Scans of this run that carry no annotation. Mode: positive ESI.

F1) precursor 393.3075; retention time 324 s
# very strong (50-100%)
393.3087
# medium (5-20%)
149.0237 290.2467 313.2397 290.9817 391.2148 187.1378 126.0486 148.8588 207.0994

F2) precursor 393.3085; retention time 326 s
# very strong (50-100%)
393.3100
# strong (20-50%)
149.0249 290.2503
# medium (5-20%)
227.9735 335.2966 328.8645 289.2024 183.9696 336.3124 195.0668

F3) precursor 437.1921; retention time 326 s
# very strong (50-100%)
437.1934
# strong (20-50%)
435.2805
# medium (5-20%)
133.0846 130.9989 416.3154 181.0997 359.7337 109.0974 273.0725 281.1697

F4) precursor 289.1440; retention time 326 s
# very strong (50-100%)
106.0862 268.2542 239.2585 120.9585 205.1338 269.2695 160.8059
# strong (20-50%)
238.2436 227.1967 287.2696

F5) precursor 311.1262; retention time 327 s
# very strong (50-100%)
311.1271
# medium (5-20%)
142.9388
# weak (0-5%)
144.9380 309.1302 115.0769 134.9671 253.1478 108.0046 309.2119 247.0450

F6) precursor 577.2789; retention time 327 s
# very strong (50-100%)
311.1263
# strong (20-50%)
142.9393
# medium (5-20%)
312.1241 313.1247 329.1313 306.1677 191.9082 349.1974 330.1220 258.1278

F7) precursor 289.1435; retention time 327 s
# very strong (50-100%)
269.2668
# strong (20-50%)
98.1034 239.2463 268.2559 120.9597 105.0712 249.1422 251.2577 285.2292 270.2287

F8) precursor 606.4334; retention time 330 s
# very strong (50-100%)
340.2816 341.2920
# strong (20-50%)
529.3113 219.7640 98.0935 299.3629 343.1505 311.1504 133.1033 337.2221

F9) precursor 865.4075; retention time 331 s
# very strong (50-100%)
599.2606 311.1278
# strong (20-50%)
600.2673 313.1232 142.9369 862.2061 331.1537
# medium (5-20%)
328.1039 160.9551 176.8187

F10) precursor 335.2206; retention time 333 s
# very strong (50-100%)
254.1117 231.1310 333.1970 221.1975 277.1168 206.9997 315.2011
# strong (20-50%)
164.0631 182.1192

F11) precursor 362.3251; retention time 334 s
# very strong (50-100%)
341.1261 323.1131 323.1353 136.9291 305.1131 190.9554 321.1522 173.1722 359.1302
# strong (20-50%)
136.9158

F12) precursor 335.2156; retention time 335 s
# very strong (50-100%)
335.2159
# strong (20-50%)
295.1320 318.2752
# medium (5-20%)
186.9938 120.9553 269.0195 333.2101 294.2403 333.1847 327.9631

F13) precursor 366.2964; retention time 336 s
# very strong (50-100%)
311.1248 136.9203 131.0854 305.1068 121.0953 323.1365 331.2256 359.1300 329.1389 364.2184

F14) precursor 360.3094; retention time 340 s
# very strong (50-100%)
360.3064
# strong (20-50%)
114.0886 105.0305 255.2350 296.2550
# medium (5-20%)
233.0869 140.1681 303.1840 227.1093 300.2869

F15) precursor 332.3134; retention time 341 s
# very strong (50-100%)
332.3174
# strong (20-50%)
314.3024 315.3058 330.2997
# medium (5-20%)
301.1527 330.3281 278.2905 280.1729 120.9596 150.0635

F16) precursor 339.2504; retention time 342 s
# very strong (50-100%)
337.1033
# strong (20-50%)
337.1385
# medium (5-20%)
305.1099 227.0907 299.2113 136.0676 271.0931 312.1587 199.0426 132.1518

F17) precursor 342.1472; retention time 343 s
# very strong (50-100%)
342.1500 319.1348 330.2266 240.2411 340.2474 163.0727 340.0529 255.0957 340.3355 267.1586

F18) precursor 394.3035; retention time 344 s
# very strong (50-100%)
394.3053
# strong (20-50%)
110.0705 376.2916
# medium (5-20%)
156.0761 149.0266 168.0406 280.2061 309.2083 328.1720 227.9795

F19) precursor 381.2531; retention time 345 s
# very strong (50-100%)
91.0571 379.2043 336.1154 339.9172 341.1366 231.1246 107.0470 253.1446 295.1969 307.7018

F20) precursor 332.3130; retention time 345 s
# very strong (50-100%)
332.3148
# strong (20-50%)
122.0851 314.2403
# medium (5-20%)
214.0832 275.1948 296.3026 149.0636 286.2822 297.3071 330.1689

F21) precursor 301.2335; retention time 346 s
# very strong (50-100%)
282.2769 275.9183 81.9113 295.1217 203.1490 299.2188 283.2711 299.1968 117.0559
# strong (20-50%)
104.0658

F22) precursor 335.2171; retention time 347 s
# very strong (50-100%)
335.2196
# strong (20-50%)
81.9167 215.2057 175.0998 142.9335 312.1234 333.1971 327.3504 122.9420 310.1574

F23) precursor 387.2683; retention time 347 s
# very strong (50-100%)
387.2701
# strong (20-50%)
258.2204 385.2867 159.0717 350.2356 115.0576 327.9196 185.0772 273.1153 127.1438

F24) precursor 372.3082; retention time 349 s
# very strong (50-100%)
372.3104 370.2549
# strong (20-50%)
255.2231 125.0965 331.1825 111.1170 298.2448 277.2126 268.2571 269.2612

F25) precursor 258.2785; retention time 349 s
# very strong (50-100%)
258.2786
# medium (5-20%)
103.9604 191.0079 241.2641 204.9346 208.8422 239.2220 193.1899 223.1971 109.1017

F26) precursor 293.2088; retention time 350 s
# very strong (50-100%)
293.2110
# medium (5-20%)
76.0715 275.1990 275.0730 235.2095 217.1286 227.1362 161.0941 276.2064 214.9901

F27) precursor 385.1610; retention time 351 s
# very strong (50-100%)
385.1637
# strong (20-50%)
282.2848 133.0641 351.2686 125.9685 309.3802 190.1533 208.1323 341.0450 315.1833

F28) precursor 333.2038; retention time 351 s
# very strong (50-100%)
233.2234 227.2531 265.1426 333.2006 331.1609 248.1507 281.2502 267.1585 105.0366 291.1827

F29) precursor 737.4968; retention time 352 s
# very strong (50-100%)
737.5012
# medium (5-20%)
466.9020 270.9718 404.0660 464.2995 535.3174 487.2717 347.2661 676.8905 734.3388

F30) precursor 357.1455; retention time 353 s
# very strong (50-100%)
357.1445
# strong (20-50%)
355.1510
# medium (5-20%)
314.2826 128.1444 332.1138 313.1863 143.1216 314.1874 275.2377 332.2081

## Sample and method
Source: Homo sapiens
Instrument: maXis
Preparation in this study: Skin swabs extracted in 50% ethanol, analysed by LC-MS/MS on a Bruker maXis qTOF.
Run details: material: facial skin swab; time: day 1
Title: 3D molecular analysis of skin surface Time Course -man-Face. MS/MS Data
